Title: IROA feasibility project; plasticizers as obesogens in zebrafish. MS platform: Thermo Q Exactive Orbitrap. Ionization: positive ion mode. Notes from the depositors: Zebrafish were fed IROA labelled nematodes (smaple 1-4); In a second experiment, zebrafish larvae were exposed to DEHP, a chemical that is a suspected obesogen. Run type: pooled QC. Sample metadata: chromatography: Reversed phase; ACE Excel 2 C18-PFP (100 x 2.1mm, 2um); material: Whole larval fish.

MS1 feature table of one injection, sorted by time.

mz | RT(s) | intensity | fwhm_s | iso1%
125.059 | 540 | 1.6e5 | 3 | -
181.086 | 541 | 2.2e5 | 2 | 11
199.096 | 541 | 1.8e5 | 2 | 12
123.080 | 542 | 9.7e5 | 2 | 6
260.185 | 542 | 9.2e5 | 2 | 14
291.179 | 542 | 7.2e5 | 2 | 15
174.072 | 542 | 5.8e5 | 2 | 15
255.158 | 542 | 3.0e5 | 2 | 12
165.067 | 542 | 2.5e5 | 2 | 15
213.112 | 542 | 1.4e6 | 2 | 13
230.138 | 542 | 9.9e5 | 2 | 11
173.117 | 542 | 8.6e5 | 2 | 9
258.169 | 542 | 7.9e5 | 2 | 13
141.091 | 542 | 5.8e5 | 2 | 7
244.154 | 542 | 2.7e5 | 2 | 13
195.101 | 542 | 1.7e5 | 5 | 15
207.158 | 543 | 3.2e5 | 2 | 9
121.101 | 543 | 1.4e5 | 2 | -
224.185 | 543 | 1.4e5 | 2 | -
148.070 | 543 | 3.3e5 | 2 | -
139.076 | 543 | 2.0e5 | 3 | -
329.156 | 544 | 4.0e5 | 3 | 16
82.022 | 544 | 2.0e5 | 73 | -
155.106 | 544 | 1.1e6 | 4 | 9
137.096 | 544 | 7.1e5 | 2 | 8
143.106 | 544 | 1.7e5 | 3 | -
138.057 | 544 | 1.5e5 | 2 | -
147.062 | 544 | 1.5e5 | 4 | -
119.086 | 544 | 1.5e5 | 3 | 14
109.101 | 544 | 1.4e5 | 3 | -
102.535 | 545 | 1.4e6 | 27 | -
89.507 | 545 | 2.0e5 | 4 | -
304.211 | 545 | 1.7e5 | 2 | 20
239.088 | 545 | 1.9e5 | 3 | 11
265.104 | 545 | 4.7e5 | 2 | 14
243.122 | 545 | 2.0e5 | 2 | 14
104.030 | 547 | 3.9e5 | 26 | -
319.128 | 547 | 2.0e5 | 4 | -
89.507 | 547 | 1.8e5 | 2 | -
139.111 | 547 | 1.3e6 | 2 | 10
148.070 | 547 | 2.3e5 | 2 | -
271.165 | 547 | 1.9e5 | 3 | 17
159.578 | 547 | 1.4e5 | 2 | 18
156.559 | 547 | 7.2e5 | 2 | 15
177.073 | 547 | 4.9e5 | 2 | 16
250.164 | 547 | 1.9e5 | 2 | 12
152.070 | 547 | 1.8e5 | 2 | -
165.565 | 548 | 4.1e5 | 2 | 15
231.123 | 548 | 1.5e5 | 2 | 11
173.117 | 548 | 8.0e5 | 2 | 12
153.091 | 548 | 2.9e5 | 2 | 8
155.106 | 548 | 7.7e5 | 2 | 9
137.096 | 548 | 8.1e5 | 2 | 10
149.552 | 548 | 6.5e5 | 2 | -
246.169 | 548 | 5.8e5 | 2 | 8
119.086 | 548 | 5.2e5 | 2 | 10
273.169 | 548 | 2.8e5 | 2 | 15
232.154 | 548 | 2.1e5 | 2 | 14
165.091 | 548 | 1.9e5 | 3 | -
140.546 | 549 | 2.2e5 | 2 | -
191.107 | 549 | 2.2e5 | 2 | 12
148.052 | 549 | 1.5e5 | 2 | -
329.156 | 550 | 4.2e5 | 2 | 16
138.091 | 550 | 2.3e5 | 2 | -
138.554 | 550 | 2.2e5 | 2 | -
202.122 | 550 | 2.1e5 | 3 | 17
175.096 | 550 | 2.0e5 | 2 | 10
110.096 | 550 | 1.5e5 | 2 | -
92.522 | 550 | 4.0e5 | 47 | -
102.532 | 550 | 1.9e5 | 47 | -
89.507 | 550 | 1.8e5 | 1 | -
265.104 | 551 | 1.5e5 | 2 | 14
277.094 | 551 | 3.7e5 | 2 | 18
213.033 | 551 | 2.7e5 | 2 | 12
243.123 | 551 | 1.8e5 | 2 | -
237.102 | 552 | 4.6e5 | 2 | 18
89.507 | 552 | 1.6e5 | 1 | -
271.095 | 552 | 3.9e5 | 3 | 12
312.111 | 552 | 3.7e5 | 2 | 15
327.076 | 552 | 1.8e5 | 2 | -
226.038 | 552 | 1.8e5 | 2 | -
179.106 | 552 | 1.8e5 | 2 | -
179.069 | 552 | 1.5e5 | 2 | 13
167.561 | 552 | 1.4e5 | 2 | -
197.117 | 552 | 1.0e6 | 2 | 12
278.196 | 552 | 9.2e5 | 2 | 17
503.216 | 552 | 6.2e5 | 2 | 22
509.233 | 552 | 5.5e5 | 2 | 24
264.179 | 552 | 3.6e5 | 2 | -
83.049 | 552 | 2.9e5 | 2 | -
164.546 | 552 | 2.4e5 | 2 | -
145.051 | 552 | 2.0e5 | 2 | -
108.536 | 552 | 1.4e5 | 3 | -
487.252 | 552 | 1.4e5 | 2 | -
148.571 | 552 | 3.8e5 | 2 | -
105.091 | 552 | 3.7e5 | 2 | 5
154.057 | 552 | 2.8e5 | 2 | -
87.081 | 552 | 1.7e5 | 2 | -
157.576 | 552 | 1.4e5 | 2 | 23
111.541 | 552 | 3.2e5 | 3 | -
